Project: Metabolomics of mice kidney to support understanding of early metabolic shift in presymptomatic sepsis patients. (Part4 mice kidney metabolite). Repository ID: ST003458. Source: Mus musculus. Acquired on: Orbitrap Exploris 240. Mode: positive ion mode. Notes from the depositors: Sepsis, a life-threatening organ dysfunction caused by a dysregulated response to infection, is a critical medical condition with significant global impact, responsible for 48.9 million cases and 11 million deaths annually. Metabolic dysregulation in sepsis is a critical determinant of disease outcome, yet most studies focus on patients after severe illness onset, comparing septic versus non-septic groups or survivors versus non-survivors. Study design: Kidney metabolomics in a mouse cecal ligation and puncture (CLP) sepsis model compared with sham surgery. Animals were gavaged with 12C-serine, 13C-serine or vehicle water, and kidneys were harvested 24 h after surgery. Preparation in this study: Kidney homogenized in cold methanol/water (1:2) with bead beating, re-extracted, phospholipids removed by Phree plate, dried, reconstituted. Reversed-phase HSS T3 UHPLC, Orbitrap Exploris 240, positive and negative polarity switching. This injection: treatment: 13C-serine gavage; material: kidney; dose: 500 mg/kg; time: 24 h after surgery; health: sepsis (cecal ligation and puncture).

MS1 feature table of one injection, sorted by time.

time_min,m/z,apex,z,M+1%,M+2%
6.64,557.330,1.1e6,-,-,-
6.64,187.096,1.0e6,-,-,-
6.64,730.362,1.0e6,-,-,-
6.64,641.083,9.6e5,-,-,-
6.64,773.426,9.3e5,-,-,-
6.64,586.339,7.4e5,-,-,-
6.64,185.081,7.0e5,-,-,-
6.64,783.663,6.2e5,-,-,-
6.65,358.209,2.1e6,2,38,-
6.65,218.070,2.0e6,-,-,-
6.65,91.054,1.9e6,-,-,-
6.65,346.180,1.5e6,-,-,-
6.65,623.592,1.4e6,2,90,-
6.65,634.610,1.3e6,3,95,-
6.65,715.410,1.2e6,-,-,-
6.65,676.353,1.1e6,-,-,-
6.65,845.187,1.1e6,-,-,-
6.65,688.136,9.9e5,-,-,-
6.65,741.904,8.8e5,-,-,-
6.65,553.274,7.3e5,-,-,-
6.65,585.302,7.0e5,-,-,-
6.65,622.535,6.8e5,-,-,-
6.65,395.227,6.4e5,-,-,-
6.65,742.154,6.2e5,-,-,-
6.65,499.275,6.2e5,-,-,-
6.65,327.137,5.8e5,-,-,-
6.65,831.120,5.3e5,1,60,-
6.65,436.736,4.6e5,-,-,-
6.65,831.784,4.4e5,-,-,-
6.66,516.340,3.5e6,1,29,-
6.66,328.223,3.0e6,-,-,-
6.66,799.675,2.9e6,2,66,-
6.66,675.387,2.7e6,3,131,-
6.66,318.202,2.1e6,-,-,-
6.66,698.849,2.0e6,2,79,-
6.66,662.347,2.0e6,3,120,-
6.66,754.917,2.0e6,2,86,-
6.66,529.980,2.0e6,3,87,-
6.66,281.099,1.7e6,-,-,-
6.66,642.873,1.4e6,-,-,-
